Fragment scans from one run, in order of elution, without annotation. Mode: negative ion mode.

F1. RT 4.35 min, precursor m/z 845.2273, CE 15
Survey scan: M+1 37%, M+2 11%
213.087 152
214.090 34
257.076 523
258.079 57
271.091 96
411.123 68
433.104 999
434.107 191
845.232 22

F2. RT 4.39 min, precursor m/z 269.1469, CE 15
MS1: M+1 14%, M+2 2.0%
83.062 28
84.046 45
101.071 111
109.040 549
123.079 37
127.050 837
128.033 206
128.055 200
140.107 281
141.111 94
145.061 943
147.066 29
156.185 34
180.103 42
180.137 79
191.104 28
205.083 29
207.147 999
208.150 80
209.058 33
225.160 61
269.146 164

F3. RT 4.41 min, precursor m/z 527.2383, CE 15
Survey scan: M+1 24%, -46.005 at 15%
101.024 81
135.044 127
154.997 94
160.050 60
214.007 60
259.162 92
261.109 89
272.128 173
314.280 75
319.184 990
320.192 368
321.202 999
322.205 150
325.971 60
329.064 89
331.023 60
335.087 77
345.147 75
351.041 60
360.105 64
481.235 96
487.169 67

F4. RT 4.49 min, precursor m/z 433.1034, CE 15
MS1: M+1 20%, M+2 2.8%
71.013 72
72.991 52
85.029 95
154.995 73
189.091 508
190.090 74
190.097 64
209.057 98
211.071 268
213.088 999
214.090 72
227.104 71
231.099 122
257.076 835
257.173 60
258.081 91
258.180 48
271.093 613
272.096 66
325.080 52
373.087 72
433.105 264

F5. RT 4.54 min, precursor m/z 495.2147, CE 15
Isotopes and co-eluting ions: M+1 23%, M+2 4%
113.025 56
152.895 21
158.940 22
207.102 20
255.175 29
275.199 42
319.187 999
320.191 265
321.195 63
345.148 63
481.751 21
495.219 52

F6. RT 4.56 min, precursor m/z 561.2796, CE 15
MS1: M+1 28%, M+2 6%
127.052 292
140.112 69
145.062 253
207.150 100
217.043 45
219.067 84
220.829 107
225.157 49
234.870 71
235.079 60
251.137 75
255.831 44
269.147 999
270.151 283
289.071 89
297.064 69
298.034 47
317.826 49
337.039 49
400.071 44
517.197 44
561.280 136

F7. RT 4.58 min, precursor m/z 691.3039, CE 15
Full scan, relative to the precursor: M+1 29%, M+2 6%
345.151 999
346.154 154
347.156 22

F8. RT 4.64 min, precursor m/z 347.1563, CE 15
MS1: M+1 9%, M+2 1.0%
85.029 290
86.034 99
96.976 87
99.010 333
114.027 139
121.069 115
129.020 107
133.012 91
154.132 90
157.010 139
169.122 107
184.830 127
189.125 79
204.072 151
231.100 250
245.075 99
273.041 87
279.128 79
305.102 87
311.184 115
329.156 103
347.161 999

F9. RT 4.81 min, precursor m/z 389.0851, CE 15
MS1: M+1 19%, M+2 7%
79.957 76
152.010 106
163.040 78
165.017 87
166.026 176
167.035 351
180.041 790
181.045 87
215.068 89
217.084 101
218.093 174
220.072 87
233.079 210
235.096 647
236.097 161
248.103 124
250.119 163
263.127 131
292.092 94
307.116 201
345.151 240
389.086 999

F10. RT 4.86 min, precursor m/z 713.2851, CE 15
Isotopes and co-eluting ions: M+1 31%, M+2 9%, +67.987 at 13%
113.025 50
345.151 965
346.154 182
347.155 23
713.285 999

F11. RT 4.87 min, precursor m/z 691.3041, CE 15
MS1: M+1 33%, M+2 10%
345.151 999
346.154 166
347.156 23

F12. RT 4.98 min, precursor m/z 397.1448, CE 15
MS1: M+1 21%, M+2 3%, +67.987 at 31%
121.029 21
147.044 23
148.053 80
161.059 53
189.093 22
217.085 110
234.112 40
318.167 999
319.172 213
320.174 25

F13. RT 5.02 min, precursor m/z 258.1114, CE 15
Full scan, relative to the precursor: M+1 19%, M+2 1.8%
130.041 91
131.899 71
143.051 51
145.028 197
146.038 252
153.127 95
159.044 999
159.143 51
160.051 153
161.061 65
163.073 55
164.048 55
167.145 51
173.047 69
179.071 57
216.105 146
217.105 49
220.052 60
225.868 77
241.105 83
243.111 59
258.110 706

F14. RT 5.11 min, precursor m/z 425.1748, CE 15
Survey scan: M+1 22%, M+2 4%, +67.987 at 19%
74.023 28
116.929 34
136.051 24
149.059 211
150.068 161
168.983 22
204.111 33
204.119 36
218.131 60
219.138 999
220.139 113
220.147 61
251.164 49
263.126 574
263.166 35
263.968 20
264.131 84
339.164 21
345.122 28
345.150 28
360.237 43
425.177 345

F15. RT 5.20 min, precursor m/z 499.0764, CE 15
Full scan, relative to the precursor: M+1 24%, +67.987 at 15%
83.015 161
151.000 150
153.016 146
164.002 126
201.013 111
241.048 149
257.081 117
264.002 126
265.004 126
271.092 164
288.995 129
301.061 142
301.068 682
301.077 131
302.074 202
303.832 102
308.026 222
323.049 999
324.055 219
325.795 96
433.104 280
499.078 371

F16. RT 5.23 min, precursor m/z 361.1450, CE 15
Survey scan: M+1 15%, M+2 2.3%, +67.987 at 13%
88.943 339
98.024 339
157.888 423
176.104 474
185.117 491
186.129 610
189.091 339
203.070 982
206.072 474
224.106 356
231.102 542
232.009 423
237.052 999
245.096 796
246.866 339
249.109 457
300.784 457
317.172 440
318.012 339
319.027 508
346.230 508
361.145 999

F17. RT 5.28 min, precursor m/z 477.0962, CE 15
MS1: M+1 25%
85.030 87
136.015 59
151.002 87
158.037 72
164.012 127
175.025 65
175.038 59
199.038 60
200.046 52
201.018 231
215.035 55
227.033 71
242.057 164
257.080 125
283.059 70
286.043 117
301.068 999
302.070 209
411.197 71
413.153 74
415.105 67
477.095 258

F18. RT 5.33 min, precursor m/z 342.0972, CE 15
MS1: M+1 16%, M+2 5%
122.037 28
135.045 106
191.070 62
262.142 999
263.145 155
264.147 26
342.097 280

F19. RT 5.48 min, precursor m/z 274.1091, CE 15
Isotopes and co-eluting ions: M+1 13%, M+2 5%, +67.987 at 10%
79.958 44
94.980 36
106.981 46
107.050 34
116.040 39
124.008 66
127.111 40
148.022 53
150.056 28
163.073 43
165.061 55
174.030 34
185.093 62
185.117 40
203.107 36
203.117 40
208.132 30
210.154 27
215.144 126
228.038 54
240.837 53
274.110 999

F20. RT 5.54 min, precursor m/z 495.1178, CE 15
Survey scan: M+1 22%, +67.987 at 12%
117.936 23
189.055 35
249.852 20
271.119 23
273.086 46
275.100 27
297.108 57
319.091 999
320.096 273
363.017 24
429.200 23
429.209 83
495.117 344

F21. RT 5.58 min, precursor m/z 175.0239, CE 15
130.966 411
132.044 470
134.061 999
155.064 529

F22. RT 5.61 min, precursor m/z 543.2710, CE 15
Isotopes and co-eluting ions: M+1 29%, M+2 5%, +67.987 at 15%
113.023 14
337.236 8
425.246 11
461.135 12
525.261 10
543.271 999

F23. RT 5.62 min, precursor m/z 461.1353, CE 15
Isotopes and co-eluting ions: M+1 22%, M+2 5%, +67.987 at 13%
85.028 17
113.024 57
121.064 22
149.060 378
150.065 41
159.117 12
163.074 16
175.023 8
202.098 8
218.130 50
219.133 10
219.138 12
262.119 43
270.082 15
284.098 18
285.108 225
286.113 25
325.103 11
381.122 11
397.145 11
401.115 10
461.135 999

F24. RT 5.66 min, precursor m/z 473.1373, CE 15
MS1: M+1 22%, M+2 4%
85.030 104
95.014 38
99.009 22
107.050 54
113.024 148
119.051 37
121.065 58
133.066 28
145.065 33
165.054 24
175.024 80
189.054 149
253.121 365
254.124 79
297.109 999
298.112 201
299.116 21
473.137 517

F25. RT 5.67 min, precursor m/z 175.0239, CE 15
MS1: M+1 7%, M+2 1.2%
60.473 845
86.977 999
118.966 807

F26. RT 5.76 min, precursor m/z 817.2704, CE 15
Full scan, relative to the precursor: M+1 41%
72.993 115
85.028 182
101.026 108
113.024 122
129.018 46
133.016 47
159.114 102
175.023 108
215.018 62
248.755 86
358.127 65
359.108 46
377.119 66
397.142 417
398.165 63
479.225 50
490.229 55
595.153 101
597.910 54
655.440 110
764.580 73
817.270 999

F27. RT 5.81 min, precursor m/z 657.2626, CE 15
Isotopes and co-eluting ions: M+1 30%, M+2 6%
71.015 18
85.030 65
87.008 11
113.023 54
175.024 32
175.029 10
193.038 8
301.174 15
319.188 21
347.161 9
433.216 275
434.220 73
435.211 11
435.225 9
477.205 395
478.208 104
479.211 39
484.179 9
515.127 9
592.253 8
613.081 21
657.263 999

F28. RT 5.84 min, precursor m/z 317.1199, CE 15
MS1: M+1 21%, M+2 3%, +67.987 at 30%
79.957 428
85.028 318
96.959 680
99.926 417
111.079 395
112.989 374
113.024 999
117.077 604
124.009 263
135.045 680
141.092 406
150.003 439
185.100 296
196.999 318
220.111 296
228.890 384
237.007 318
250.021 318
259.131 329
271.191 318
299.114 263
299.181 274

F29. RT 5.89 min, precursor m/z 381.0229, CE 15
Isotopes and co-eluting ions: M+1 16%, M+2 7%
108.021 67
125.023 46
134.037 98
149.060 54
151.003 124
164.011 134
174.031 60
177.019 42
199.039 118
200.044 41
201.017 93
215.035 50
229.015 177
240.042 62
241.049 106
242.057 87
258.050 49
286.043 81
286.049 68
301.068 999
302.072 189
381.024 339

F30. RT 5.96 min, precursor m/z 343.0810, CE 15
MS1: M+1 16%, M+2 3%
79.958 43
85.029 12
121.065 40
122.038 22
136.052 63
137.059 22
149.060 530
150.065 64
151.075 21
165.055 73
204.114 28
217.122 13
219.137 375
220.139 53
229.016 469
230.017 63
231.010 18
263.127 14
343.081 999

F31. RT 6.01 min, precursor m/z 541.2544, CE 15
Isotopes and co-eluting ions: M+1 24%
75.009 6
85.029 9
113.024 16
301.177 10
335.219 9
393.222 7
423.231 5
481.237 7
495.215 9
511.245 18
523.245 20
524.249 9
541.255 999

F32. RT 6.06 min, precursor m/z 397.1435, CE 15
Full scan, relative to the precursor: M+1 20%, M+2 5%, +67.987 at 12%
113.023 999
143.085 332
147.043 182
159.116 571
160.122 186
163.115 170
173.096 210
175.021 190
176.031 319
177.095 170
181.120 231
193.050 222
205.019 190
223.128 214
225.148 368
260.047 291
269.083 263
269.172 174
285.106 178
318.168 332
329.101 368
397.142 324

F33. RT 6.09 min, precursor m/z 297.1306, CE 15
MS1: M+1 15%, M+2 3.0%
122.033 105
135.042 145
135.046 155
149.053 92
150.067 832
161.060 230
165.092 405
175.040 108
176.044 210
176.049 194
191.069 367
206.057 294
215.106 95
220.105 105
235.132 405
253.138 130
253.147 332
253.222 92
255.155 287
257.043 116
281.007 122
297.129 999

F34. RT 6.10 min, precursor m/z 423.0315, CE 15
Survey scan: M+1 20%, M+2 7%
133.029 49
192.032 47
249.109 62
270.014 52
282.051 59
285.037 230
286.040 67
287.015 51
298.010 68
313.031 737
314.033 112
327.046 59
328.055 182
329.057 38
330.035 45
343.078 999
344.082 285
345.057 43
380.148 45
394.162 89
396.179 316
423.033 44

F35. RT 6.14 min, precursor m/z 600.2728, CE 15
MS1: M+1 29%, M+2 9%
96.960 72
600.273 999

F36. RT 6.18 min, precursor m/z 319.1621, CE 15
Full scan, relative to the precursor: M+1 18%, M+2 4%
99.925 671
109.041 329
122.029 315
129.105 356
132.085 410
142.094 493
147.079 999
148.056 807
155.116 315
157.085 301
205.119 534
211.042 359
211.046 356
228.880 424
231.046 465
233.050 602
241.087 383
243.046 520
243.063 370
243.096 397
245.139 370
249.151 301

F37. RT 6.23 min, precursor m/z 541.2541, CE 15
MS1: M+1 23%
75.009 5
85.029 10
113.025 17
275.199 16
276.202 5
335.219 19
336.221 6
510.233 5
522.233 6
541.255 999

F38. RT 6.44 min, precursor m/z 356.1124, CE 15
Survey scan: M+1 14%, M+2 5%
135.044 114
149.060 21
150.031 32
151.039 25
164.085 109
227.110 53
227.165 52
271.153 36
273.129 60
274.135 20
275.090 45
276.094 25
276.157 999
277.161 229
315.177 30
356.111 350

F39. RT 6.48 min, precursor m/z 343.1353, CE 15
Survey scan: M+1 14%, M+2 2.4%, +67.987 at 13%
71.014 32
85.030 123
113.024 115
115.002 25
167.107 999
168.111 105
181.123 21
298.881 25
319.077 20

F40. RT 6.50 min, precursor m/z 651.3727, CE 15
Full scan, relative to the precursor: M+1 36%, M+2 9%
100.040 6
202.072 11
343.136 8
386.301 6
448.304 6
576.343 15
608.328 9
609.366 8
651.372 999

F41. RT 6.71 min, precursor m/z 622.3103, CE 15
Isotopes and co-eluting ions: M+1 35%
74.025 17
85.031 12
113.024 16
175.022 16
305.157 14
446.283 563
447.286 146
448.290 34
448.300 13
622.309 999

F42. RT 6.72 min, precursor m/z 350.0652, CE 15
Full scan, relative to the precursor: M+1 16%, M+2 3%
135.045 150
145.028 78
146.038 32
147.042 23
159.044 259
160.049 25
181.975 23
187.038 43
188.044 37
191.067 28
191.072 38
270.110 999
271.113 195
272.126 525
273.128 136
274.141 688
278.053 20

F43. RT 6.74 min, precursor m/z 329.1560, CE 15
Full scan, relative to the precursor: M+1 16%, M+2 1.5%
67.018 88
71.014 76
85.031 124
95.013 73
101.026 81
132.005 73
145.097 106
149.061 81
165.089 73
179.090 78
206.057 131
207.140 91
212.028 131
221.121 76
230.065 71
251.125 73
251.160 92
283.062 83
286.752 96
305.072 86
311.902 88
329.157 999

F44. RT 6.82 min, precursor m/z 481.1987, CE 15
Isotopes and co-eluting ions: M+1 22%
85.029 78
95.013 41
99.009 117
113.024 167
117.019 31
136.052 237
137.055 45
149.059 111
163.073 34
175.024 55
219.101 58
237.145 41
261.183 232
262.187 59
304.157 44
304.167 82
305.173 902
306.174 130
413.210 50
419.202 87
420.207 42
481.199 999

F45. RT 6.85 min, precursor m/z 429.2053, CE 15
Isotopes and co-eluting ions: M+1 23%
85.031 65
95.015 91
113.023 159
121.028 38
130.087 46
179.143 38
209.153 40
211.170 58
215.104 38
239.163 46
253.180 707
254.183 64
254.190 50
255.158 82
255.195 163
257.172 51
265.182 44
267.192 85
297.204 41
367.209 58
369.221 52
429.206 999

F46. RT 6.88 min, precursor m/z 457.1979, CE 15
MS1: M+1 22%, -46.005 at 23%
113.024 999
114.028 194
127.116 148
142.965 217
182.961 145
223.086 118
231.929 125
259.025 115
263.164 398
281.170 329
281.211 119
282.212 296
283.190 595
298.135 227
314.165 164
321.199 132
372.421 155
391.194 118
412.107 138
413.218 140
415.125 256
457.195 414

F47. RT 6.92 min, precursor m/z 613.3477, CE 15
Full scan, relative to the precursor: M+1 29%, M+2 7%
72.996 11
85.030 10
113.024 16
189.974 15
275.025 11
287.032 12
312.122 21
391.277 32
449.284 13
463.227 23
505.307 23
506.313 27
523.322 13
567.275 16
567.307 452
568.277 10
568.309 166
569.296 11
569.316 25
595.338 13
613.348 999

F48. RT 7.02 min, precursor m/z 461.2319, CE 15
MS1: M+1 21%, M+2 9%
72.993 21
74.024 26
85.029 78
113.024 65
150.104 124
151.110 39
173.094 267
177.127 36
191.104 65
223.131 40
245.113 999
269.214 20
285.202 86
286.209 22
287.220 176
288.195 21
289.103 461
402.295 41
419.263 21
461.231 233

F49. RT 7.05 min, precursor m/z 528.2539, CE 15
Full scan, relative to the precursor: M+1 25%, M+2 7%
402.295 23
404.310 28
448.299 999
449.302 270
450.305 38
528.253 683

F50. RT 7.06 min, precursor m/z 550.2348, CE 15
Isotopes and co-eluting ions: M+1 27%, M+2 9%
96.960 68
113.024 6
118.941 8
162.022 11
377.265 46
408.183 6
430.290 15
431.288 6
453.223 19
483.210 10
484.268 5
506.244 9
550.235 999

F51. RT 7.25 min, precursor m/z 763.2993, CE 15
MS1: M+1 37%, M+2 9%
71.014 28
85.029 172
95.013 38
113.024 542
114.027 33
115.003 22
131.034 31
133.013 32
161.132 35
175.023 305
193.033 40
205.121 29
381.149 999
382.152 182
383.155 32

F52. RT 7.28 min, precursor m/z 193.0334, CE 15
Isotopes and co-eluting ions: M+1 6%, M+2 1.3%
67.017 594
116.926 540
148.151 810
159.887 405
179.873 999

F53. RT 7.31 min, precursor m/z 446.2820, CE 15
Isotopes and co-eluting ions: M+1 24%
74.025 16
384.284 7
402.295 28
403.297 7
446.282 999

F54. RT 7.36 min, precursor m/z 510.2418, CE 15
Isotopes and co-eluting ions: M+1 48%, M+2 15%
74.026 14
85.028 16
96.960 185
223.096 17
335.210 17
335.217 20
336.176 15
358.330 24
414.290 37
430.288 421
431.292 128
432.304 117
437.239 16
442.205 21
444.266 35
445.270 76
446.281 20
457.284 15
465.242 368
466.245 189
467.256 56
510.243 999

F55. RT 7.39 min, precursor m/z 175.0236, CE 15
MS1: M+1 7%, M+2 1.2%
53.764 700
65.784 726
65.924 963
77.682 700
103.640 999
132.192 832
159.888 876

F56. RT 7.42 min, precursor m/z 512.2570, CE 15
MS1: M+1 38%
113.004 47
113.930 71
223.091 75
269.208 48
289.093 55
292.228 67
317.210 74
333.063 50
336.223 58
337.237 122
338.277 71
395.262 48
430.289 108
431.296 48
432.301 104
433.300 93
446.284 999
447.285 136
466.245 52
467.223 50
467.276 55
512.260 389

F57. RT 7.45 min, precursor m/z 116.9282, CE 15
85.857 108
94.726 63
99.927 999
100.923 225
116.927 108

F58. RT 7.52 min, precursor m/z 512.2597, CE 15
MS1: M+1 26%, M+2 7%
74.025 20
388.316 46
432.305 999
433.308 274
434.310 31
512.259 928

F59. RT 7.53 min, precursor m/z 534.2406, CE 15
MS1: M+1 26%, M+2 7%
96.960 58
118.942 7
186.980 21
187.025 29
187.076 34
187.134 13
187.814 7
188.104 8
188.161 12
414.294 9
437.228 14
439.241 8
490.253 8
534.240 999

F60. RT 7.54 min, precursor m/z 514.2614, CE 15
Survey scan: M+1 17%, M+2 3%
74.025 25
96.960 24
389.321 54
432.305 313
433.309 999
434.312 297
435.312 32
514.262 676

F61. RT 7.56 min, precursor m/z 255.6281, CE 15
90.882 200
96.960 999
100.925 230
119.049 115
132.091 115
138.016 284
148.004 123
148.903 277
166.123 146
189.090 131
191.141 115
195.170 476
196.176 261
197.181 115
201.837 123
203.865 146
239.162 169

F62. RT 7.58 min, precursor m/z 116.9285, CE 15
88.037 181
98.883 159
99.925 765
100.933 191
101.921 351
116.927 999

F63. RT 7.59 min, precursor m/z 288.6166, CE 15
96.960 999
97.056 91
98.955 155
99.928 78
116.929 85
125.009 129
143.999 91
148.048 98
149.185 61
164.067 71
175.951 88
178.013 58
180.101 78
223.171 95
248.118 51
267.212 95
275.092 47
286.076 75

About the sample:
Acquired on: Waters SYNAPT G2-S
